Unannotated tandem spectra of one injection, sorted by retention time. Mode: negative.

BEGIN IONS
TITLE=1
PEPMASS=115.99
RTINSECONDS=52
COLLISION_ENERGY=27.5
116.12 100
END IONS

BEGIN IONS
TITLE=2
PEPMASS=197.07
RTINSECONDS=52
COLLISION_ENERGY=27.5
133.93 8
153.98 100
154.93 5
165.05 46
166.01 2
177.93 4
END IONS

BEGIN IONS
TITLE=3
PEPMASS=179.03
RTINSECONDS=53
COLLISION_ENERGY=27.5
134.93 2
135.93 33
137.10 3
142.96 1
149.84 2
151.09 5
160.94 4
178.95 100
END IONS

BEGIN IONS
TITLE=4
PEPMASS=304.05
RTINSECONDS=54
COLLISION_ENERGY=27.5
109.97 12
149.12 5
177.98 3
180.11 3
222.09 6
223.99 100
225.06 10
260.00 4
END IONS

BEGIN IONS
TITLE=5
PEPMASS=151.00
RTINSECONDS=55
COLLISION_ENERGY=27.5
107.96 7
150.92 100
END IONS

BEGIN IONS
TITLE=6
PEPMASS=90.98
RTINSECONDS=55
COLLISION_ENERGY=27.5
58.91 7
70.94 8
88.90 4
90.93 100
END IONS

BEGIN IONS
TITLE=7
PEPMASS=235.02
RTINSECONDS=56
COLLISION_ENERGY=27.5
80.78 9
106.94 79
107.86 2
123.93 100
124.90 9
127.05 17
127.86 3
152.76 9
171.03 35
172.00 4
178.03 3
190.02 12
191.04 5
207.08 6
220.14 7
235.04 22
END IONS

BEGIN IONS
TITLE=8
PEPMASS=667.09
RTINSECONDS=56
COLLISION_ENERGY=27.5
221.06 7
222.19 2
250.52 4
280.78 5
323.07 6
324.04 5
340.94 77
341.99 35
384.21 3
424.85 21
425.81 14
442.74 3
502.99 100
504.13 93
545.08 5
546.13 10
587.24 9
588.09 13
604.94 10
606.00 19
END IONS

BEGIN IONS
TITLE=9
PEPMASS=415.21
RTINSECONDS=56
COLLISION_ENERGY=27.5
118.81 3
130.93 7
142.98 17
149.10 4
160.97 15
178.91 100
180.07 4
221.02 6
234.97 14
253.15 56
254.02 3
262.87 4
280.91 3
396.11 3
END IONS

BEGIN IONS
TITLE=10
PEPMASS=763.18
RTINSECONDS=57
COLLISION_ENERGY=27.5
220.96 12
279.83 3
323.03 6
340.48 9
341.12 63
342.00 3
383.21 22
424.64 26
442.89 4
502.99 67
545.18 100
546.18 8
587.14 24
601.32 14
604.72 2
606.29 4
703.12 11
745.33 40
745.99 2
END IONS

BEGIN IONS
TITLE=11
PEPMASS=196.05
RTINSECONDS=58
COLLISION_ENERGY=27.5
71.98 2
78.82 30
128.97 3
133.92 8
135.04 35
136.08 2
151.93 56
153.00 3
153.87 3
165.09 3
178.92 100
179.98 4
END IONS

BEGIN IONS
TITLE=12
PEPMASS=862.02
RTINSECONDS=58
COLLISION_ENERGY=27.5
323.08 6
340.99 13
425.11 3
502.95 47
545.24 11
587.03 14
604.76 26
646.93 5
665.06 100
763.18 4
END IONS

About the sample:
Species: Rattus norvegicus
Mass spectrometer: Thermo Q Exactive Orbitrap
Sample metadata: method: negative mode, reversed phase C18-PFP; material: brain tissue; chromatography: Reversed phase; ACE Excel 2 C18-PFP (100 x 2.1mm, 2um)
Study: Cocaine administration and withdrawal
